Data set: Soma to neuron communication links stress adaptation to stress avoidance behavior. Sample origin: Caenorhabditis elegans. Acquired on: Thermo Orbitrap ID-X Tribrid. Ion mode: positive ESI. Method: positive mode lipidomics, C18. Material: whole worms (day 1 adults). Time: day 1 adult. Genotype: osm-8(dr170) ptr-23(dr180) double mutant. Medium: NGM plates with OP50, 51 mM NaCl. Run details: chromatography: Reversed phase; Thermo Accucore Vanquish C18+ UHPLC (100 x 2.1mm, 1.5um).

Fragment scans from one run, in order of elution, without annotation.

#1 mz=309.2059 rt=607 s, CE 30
Peak: 106.262 / 100
Peak: 108.369 / 93
Peak: 306.659 / 86
Peak: 142.085 / 84
Peak: 83.382 / 77

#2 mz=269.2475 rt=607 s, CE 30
Peak: 141.404 / 100
Peak: 100.787 / 85
Peak: 51.532 / 80

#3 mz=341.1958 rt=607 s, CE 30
Peak: 76.935 / 100
Peak: 196.892 / 91
Peak: 79.922 / 89
Peak: 144.984 / 85

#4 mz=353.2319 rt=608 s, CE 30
Peak: 234.806 / 100
Peak: 322.271 / 100
Peak: 276.150 / 96
Peak: 234.193 / 96

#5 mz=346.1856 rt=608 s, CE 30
Peak: 280.621 / 100
Peak: 171.568 / 99
Peak: 287.411 / 95
Peak: 125.877 / 91
Peak: 239.543 / 91
Peak: 98.315 / 84
Peak: 73.399 / 81

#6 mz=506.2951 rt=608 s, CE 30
Peak: 81.134 / 100
Peak: 103.138 / 91
Peak: 138.383 / 88
Peak: 86.620 / 84
Peak: 195.720 / 83

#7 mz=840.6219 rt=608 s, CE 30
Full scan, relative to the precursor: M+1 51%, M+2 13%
Peak: 184.073 / 100
Peak: 782.571 / 6

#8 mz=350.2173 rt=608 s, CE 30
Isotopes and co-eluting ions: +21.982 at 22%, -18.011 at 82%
Peak: 163.250 / 100
Peak: 225.520 / 98
Peak: 54.035 / 95
Peak: 183.101 / 94
Peak: 55.139 / 91
Peak: 209.484 / 91
Peak: 60.288 / 90
Peak: 140.807 / 84

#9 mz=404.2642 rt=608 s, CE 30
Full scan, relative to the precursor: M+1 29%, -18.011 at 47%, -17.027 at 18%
Peak: 88.112 / 100
Peak: 148.986 / 97
Peak: 153.881 / 91
Peak: 138.606 / 88

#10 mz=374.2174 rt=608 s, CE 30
Peak: 111.602 / 100
Peak: 223.424 / 88
Peak: 54.605 / 79
Peak: 54.194 / 78

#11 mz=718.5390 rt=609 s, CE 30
Peak: 184.073 / 100
Peak: 145.879 / 8
Peak: 455.395 / 8
Peak: 106.096 / 7
Peak: 220.164 / 7
Peak: 79.876 / 6

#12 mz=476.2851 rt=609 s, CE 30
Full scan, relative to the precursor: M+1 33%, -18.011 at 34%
Peak: 418.379 / 100
Peak: 97.875 / 85
Peak: 82.916 / 81
Peak: 397.777 / 77

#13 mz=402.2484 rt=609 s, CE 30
Peak: 88.112 / 100
Peak: 164.034 / 61
Peak: 78.982 / 59
Peak: 151.894 / 56

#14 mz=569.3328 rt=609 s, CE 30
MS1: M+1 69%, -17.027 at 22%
Peak: 405.139 / 100
Peak: 323.062 / 90
Peak: 487.216 / 42
Peak: 240.982 / 41
Peak: 389.144 / 35
Peak: 307.065 / 34
Peak: 325.078 / 31
Peak: 471.221 / 26
Peak: 407.154 / 22
Peak: 123.116 / 20
Peak: 224.989 / 19
Peak: 107.865 / 18
Peak: 205.774 / 17

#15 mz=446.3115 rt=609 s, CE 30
Peak: 88.112 / 100
Peak: 183.119 / 55
Peak: 235.699 / 49
Peak: 136.661 / 48
Peak: 55.755 / 48
Peak: 55.098 / 43
Peak: 65.904 / 42
Peak: 78.264 / 41

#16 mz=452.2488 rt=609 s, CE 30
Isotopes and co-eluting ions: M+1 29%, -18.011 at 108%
Peak: 192.198 / 100
Peak: 292.230 / 99
Peak: 323.023 / 96
Peak: 353.321 / 90
Peak: 227.212 / 87

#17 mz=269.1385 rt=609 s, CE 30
Peak: 68.992 / 100
Peak: 237.758 / 82
Peak: 202.910 / 78
Peak: 113.103 / 77

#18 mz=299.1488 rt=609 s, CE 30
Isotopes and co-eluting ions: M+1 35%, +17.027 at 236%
Peak: 128.434 / 100
Peak: 123.545 / 93
Peak: 115.844 / 90
Peak: 90.830 / 89

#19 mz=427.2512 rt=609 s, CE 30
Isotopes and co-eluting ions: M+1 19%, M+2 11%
Peak: 84.104 / 100
Peak: 141.188 / 98
Peak: 157.196 / 96
Peak: 209.812 / 87
Peak: 194.998 / 85

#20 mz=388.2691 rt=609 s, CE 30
Peak: 88.112 / 100
Peak: 77.901 / 78
Peak: 228.782 / 76
Peak: 54.999 / 73
Peak: 308.366 / 72

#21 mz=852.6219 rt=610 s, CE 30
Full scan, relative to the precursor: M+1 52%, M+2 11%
Peak: 184.073 / 100
Peak: 794.573 / 5

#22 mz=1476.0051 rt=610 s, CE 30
Peak: 184.074 / 100
Peak: 567.283 / 20
Peak: 299.858 / 18
Peak: 866.766 / 18

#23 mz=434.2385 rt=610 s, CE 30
Peak: 122.737 / 100
Peak: 103.885 / 94
Peak: 91.290 / 90
Peak: 194.499 / 89
Peak: 81.177 / 87
Peak: 71.431 / 82
Peak: 116.038 / 82
Peak: 102.576 / 78
Peak: 78.882 / 78

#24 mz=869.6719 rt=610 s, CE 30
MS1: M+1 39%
Peak: 184.073 / 100
Peak: 858.236 / 32
Peak: 247.117 / 28
Peak: 532.930 / 27
Peak: 249.008 / 25

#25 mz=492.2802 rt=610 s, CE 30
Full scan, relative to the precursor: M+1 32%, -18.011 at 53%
Peak: 67.022 / 100
Peak: 324.684 / 92
Peak: 78.514 / 87
Peak: 116.370 / 84
Peak: 82.349 / 82

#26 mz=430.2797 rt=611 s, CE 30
Peak: 88.112 / 100
Peak: 101.342 / 79
Peak: 107.619 / 66
Peak: 191.018 / 62
Peak: 397.112 / 62
Peak: 88.780 / 57

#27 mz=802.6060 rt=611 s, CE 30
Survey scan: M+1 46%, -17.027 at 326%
Peak: 184.073 / 100
Peak: 744.555 / 9
Peak: 341.177 / 8
Peak: 353.986 / 7
Peak: 467.223 / 7
Peak: 229.014 / 6
Peak: 95.855 / 6

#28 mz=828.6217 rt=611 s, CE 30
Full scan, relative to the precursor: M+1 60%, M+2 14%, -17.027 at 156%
Peak: 184.073 / 100
Peak: 770.571 / 8
Peak: 645.490 / 5
Peak: 146.981 / 4

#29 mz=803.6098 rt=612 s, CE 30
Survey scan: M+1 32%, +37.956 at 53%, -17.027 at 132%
Peak: 621.485 / 100
Peak: 146.982 / 76
Peak: 184.073 / 46
Peak: 745.474 / 32
Peak: 599.505 / 19
Peak: 86.097 / 15
Peak: 463.222 / 7
Peak: 100.932 / 5
Peak: 163.824 / 5

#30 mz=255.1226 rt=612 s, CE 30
Peak: 151.149 / 100
Peak: 111.044 / 100
Peak: 121.101 / 95
Peak: 111.899 / 95
Peak: 195.137 / 94
Peak: 61.986 / 93
Peak: 178.838 / 92
Peak: 101.945 / 92
Peak: 196.183 / 91
Peak: 102.058 / 89
Peak: 62.053 / 89
Peak: 236.062 / 88
Peak: 217.223 / 84
Peak: 216.753 / 84
